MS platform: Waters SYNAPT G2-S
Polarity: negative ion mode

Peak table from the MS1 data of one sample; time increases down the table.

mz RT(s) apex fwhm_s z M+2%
178.087 183 3.2e2 12 - -
371.130 184 4.6e3 4 - -
595.162 184 3.2e3 5 - -
667.219 184 1.9e3 3 - -
129.092 184 1.4e3 4 - -
536.124 184 1.3e3 5 - -
236.097 184 7.5e2 5 - -
461.106 184 7.1e2 10 - -
583.010 184 6.9e2 6 - -
793.245 184 3.8e2 11 - -
427.159 184 3.3e2 7 - -
287.149 185 2.5e3 4 1 -
919.171 185 2.2e3 4 - -
397.147 185 2.0e3 5 1 -
403.158 185 1.9e3 6 - -
475.086 185 1.1e3 6 - -
547.014 185 1.0e3 4 - -
305.159 185 9.9e2 6 - -
188.010 185 8.9e2 30 - -
737.258 185 8.8e2 4 - -
137.024 185 7.9e2 7 - -
331.138 185 6.0e2 17 - -
189.003 185 5.7e2 7 - -
103.003 185 5.6e2 5 - -
341.088 185 5.3e2 5 - -
524.210 185 4.9e2 6 - -
157.014 185 4.2e2 8 - -
226.018 185 3.5e2 8 - -
367.183 186 5.6e3 5 - -
809.243 186 4.8e3 5 - -
199.097 186 4.0e3 5 - -
567.037 186 3.9e3 6 1 -
469.072 186 2.7e3 8 1 -
643.177 186 2.0e3 4 - -
881.206 186 1.3e3 3 - -
258.134 186 1.1e3 6 - -
485.044 186 6.8e2 6 - -
150.092 186 3.7e2 10 - -
330.099 186 3.6e2 7 - -
433.110 187 4.0e3 7 1 -
